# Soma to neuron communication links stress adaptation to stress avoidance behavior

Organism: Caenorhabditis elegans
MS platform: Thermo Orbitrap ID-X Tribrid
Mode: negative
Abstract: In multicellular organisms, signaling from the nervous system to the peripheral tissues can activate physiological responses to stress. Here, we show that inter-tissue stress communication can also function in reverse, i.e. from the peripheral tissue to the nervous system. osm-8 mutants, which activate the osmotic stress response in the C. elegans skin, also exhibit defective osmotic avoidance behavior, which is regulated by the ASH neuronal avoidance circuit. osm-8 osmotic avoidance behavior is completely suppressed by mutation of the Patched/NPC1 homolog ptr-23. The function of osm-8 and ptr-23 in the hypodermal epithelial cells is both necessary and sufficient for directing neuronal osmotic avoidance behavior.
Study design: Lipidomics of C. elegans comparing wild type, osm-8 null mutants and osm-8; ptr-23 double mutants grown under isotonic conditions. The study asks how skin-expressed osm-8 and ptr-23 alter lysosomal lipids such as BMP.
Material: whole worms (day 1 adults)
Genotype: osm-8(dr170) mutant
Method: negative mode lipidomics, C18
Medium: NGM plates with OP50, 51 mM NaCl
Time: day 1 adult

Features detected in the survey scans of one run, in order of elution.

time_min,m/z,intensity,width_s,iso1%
20.70,932.827,1.1e5,5,-
20.70,463.328,1.0e5,143,-
20.70,403.306,4.2e4,114,-
20.70,563.577,3.9e4,6,-
20.72,940.721,4.5e4,7,-
20.74,467.303,8.0e4,108,-
20.74,283.253,5.9e4,6,-
20.78,314.010,6.4e4,73,-
20.78,416.022,5.2e4,227,-
20.79,946.843,4.9e4,6,78
20.79,940.745,4.1e4,8,-
20.79,339.326,3.4e4,20,-
20.81,417.340,3.6e4,68,-
20.82,258.023,5.2e4,33,-
20.82,966.738,4.7e4,6,62
20.83,776.614,1.3e5,58,-
20.85,937.537,8.0e4,5,51
20.85,996.579,6.8e4,4,-
20.85,287.983,3.8e4,19,-
20.86,916.832,6.0e4,5,91
20.86,328.025,4.3e4,61,-
20.86,980.754,3.9e4,4,-
20.86,267.196,3.4e4,50,-
20.88,464.331,3.8e4,36,-
20.90,283.275,4.9e4,15,-
20.90,954.739,3.3e4,6,-
20.91,960.859,1.2e5,5,70
20.93,1011.843,1.1e5,9,68
20.93,283.273,5.0e4,14,-
20.95,273.978,4.5e4,13,-
20.95,288.004,3.7e4,6,-
20.98,901.749,3.6e4,3,-
20.99,255.241,3.3e4,6,-
21.00,451.324,6.3e4,81,-
21.00,263.940,5.6e4,34,-
21.02,261.170,3.4e4,86,-
21.06,944.863,6.1e4,4,56
21.06,341.145,4.7e4,82,-
21.08,287.986,4.0e4,5,-
21.10,988.890,4.5e4,4,53
21.11,250.145,4.4e4,132,-
21.11,283.273,3.8e4,4,-
21.15,310.202,2.2e5,77,-
21.15,996.807,3.7e4,8,-
21.18,350.009,1.6e5,46,14
21.18,289.034,8.7e4,47,-
21.18,929.780,6.9e4,5,79
21.18,368.241,4.4e4,10,-
21.18,932.755,3.8e4,6,61
21.20,290.034,3.3e4,35,-
21.20,997.810,3.2e4,5,-
21.22,289.030,1.3e5,51,-
21.22,943.795,6.0e4,3,61
21.22,946.770,4.7e4,7,69
21.22,919.751,3.2e4,3,49
21.23,287.983,4.8e4,18,-
21.23,484.213,4.0e4,45,-
21.23,255.240,3.5e4,6,-
21.26,433.954,3.7e4,17,-
21.28,311.205,4.6e4,44,-
21.28,256.963,4.0e4,14,-
21.29,934.770,4.0e4,6,51
21.29,931.796,3.4e4,4,44
21.30,283.274,5.1e4,7,-
21.31,283.274,4.9e4,6,-
21.33,257.983,3.3e4,54,-
21.33,305.987,6.6e4,41,-
21.34,960.786,6.5e4,4,54
21.34,957.811,3.6e4,3,68
21.36,288.003,5.9e4,25,-
21.36,512.244,5.0e4,44,33
21.37,432.953,1.3e5,150,-
21.37,255.236,7.2e4,8,-
21.37,283.256,7.0e4,8,-
21.37,283.274,5.3e4,3,-
21.37,255.241,3.4e4,4,-
21.39,974.801,6.7e4,4,60
21.40,263.950,2.2e5,28,9
21.40,287.003,4.2e4,44,-
21.41,1018.657,1.5e5,3,57
21.41,948.786,3.3e4,4,60
21.42,290.029,4.4e4,37,-
21.45,294.179,7.7e4,92,-
21.48,286.036,7.1e4,54,-
21.49,475.000,5.2e4,42,-
21.50,353.196,6.7e4,109,-
21.50,288.004,5.3e4,34,-
21.50,1049.895,3.5e4,5,79
21.51,988.817,4.9e4,4,77
21.52,314.010,4.5e4,16,-
21.53,311.186,1.3e5,167,25
21.54,287.986,4.5e4,7,-
21.54,265.947,8.1e4,50,-
21.55,311.295,1.0e5,162,-
21.55,1046.688,5.5e4,4,48
21.55,414.942,4.6e4,31,-
21.56,301.973,4.2e4,18,-
21.56,976.817,3.9e4,7,-
21.56,328.025,3.5e4,11,-
21.56,255.241,3.3e4,10,-
21.58,283.254,5.6e4,14,-
21.58,255.223,3.4e4,12,-
21.59,1194.011,5.0e4,7,78
21.60,372.971,7.9e4,96,-
21.60,256.963,4.4e4,34,-
21.60,990.832,3.6e4,6,68
21.62,291.968,4.0e4,31,-
21.64,474.964,8.3e4,108,-
21.65,285.271,1.2e5,206,-
21.65,283.272,7.3e4,10,-
21.65,255.241,4.3e4,8,-
21.66,255.236,7.8e4,5,-
21.66,257.947,4.4e4,60,-
21.68,352.213,4.3e4,53,-
21.69,341.966,1.3e5,61,-
21.69,1224.049,4.7e4,6,-
21.70,287.983,4.5e4,12,-
21.70,623.573,3.4e4,9,-
21.71,417.322,1.6e5,252,-
21.71,1222.042,1.3e5,7,-
21.71,325.184,6.5e4,210,-
21.71,265.148,6.2e4,28,-
21.73,287.986,3.8e4,6,-
21.74,346.259,1.8e5,240,-
21.74,1223.046,9.6e4,7,-
21.74,283.255,5.0e4,20,-
21.75,292.192,1.1e5,350,-
21.75,255.224,3.3e4,5,-
21.76,255.153,4.2e4,63,-
21.77,429.304,3.4e4,35,-
21.77,283.274,6.7e4,28,-
21.77,417.340,3.7e4,82,-
21.77,255.241,3.7e4,9,-
21.83,347.263,4.2e4,107,-
21.84,277.181,1.6e5,254,-
21.85,1250.073,1.1e5,7,79
21.85,287.985,3.8e4,12,-
21.86,283.274,5.9e4,15,-
21.94,684.102,3.3e4,19,-
21.95,468.281,3.9e4,35,-
22.00,311.168,6.1e4,183,-
22.01,283.254,4.7e4,7,-
22.02,283.273,6.1e4,14,-
22.02,473.218,5.1e4,178,-
22.02,1279.108,4.0e4,8,-
22.04,287.981,3.3e4,6,-
22.06,255.236,6.8e4,4,-
22.06,1278.105,4.8e4,7,-
22.07,297.989,5.7e4,123,-
22.13,287.984,3.7e4,17,-
22.14,283.254,4.9e4,16,-
22.15,283.256,5.4e4,7,-
22.18,299.201,9.7e4,225,-
22.19,288.003,4.4e4,28,-
22.26,283.273,6.5e4,39,-
22.26,288.005,4.1e4,18,-
22.26,255.241,3.8e4,17,-
22.27,339.199,4.0e4,108,-
22.30,283.255,4.8e4,11,-
22.31,283.254,5.7e4,12,-
22.32,287.984,3.6e4,7,-
22.42,287.983,3.6e4,5,-
22.44,255.241,4.1e4,17,-
22.45,418.325,4.6e4,135,-
22.47,283.254,4.9e4,12,-
22.48,287.984,3.4e4,10,-
22.52,283.255,5.1e4,18,-
22.53,507.354,1.3e5,290,-
22.59,255.236,6.4e4,3,-
22.66,283.255,5.2e4,16,-
22.67,287.984,3.5e4,15,-
22.70,508.357,4.5e4,146,-
22.75,283.274,5.4e4,25,-
22.75,288.004,3.7e4,21,-
22.77,283.274,6.4e4,47,-
22.77,255.240,4.1e4,8,-
22.78,265.148,6.2e4,251,-
22.88,255.241,3.8e4,16,-
22.88,283.255,5.3e4,13,-
22.92,287.983,4.1e4,15,-
22.93,255.224,3.2e4,10,-
22.99,287.984,3.3e4,9,-
23.00,283.255,4.8e4,15,-
23.01,283.255,4.7e4,15,-
23.09,283.274,5.1e4,4,-
23.10,255.242,3.2e4,6,-
23.10,435.314,3.9e4,52,-
23.11,613.559,5.0e4,135,-
23.11,283.255,5.7e4,20,-
23.12,452.328,3.7e4,83,-
23.15,288.004,3.8e4,20,-
23.19,275.165,4.7e4,128,-
23.22,278.184,3.6e4,20,-
23.25,283.260,1.3e5,7,-
23.28,287.983,3.3e4,11,-
23.30,585.528,3.6e4,43,-
23.37,283.273,5.3e4,26,-
23.41,283.256,4.9e4,14,-
23.50,283.260,1.1e5,7,-
23.50,463.345,6.9e4,280,-
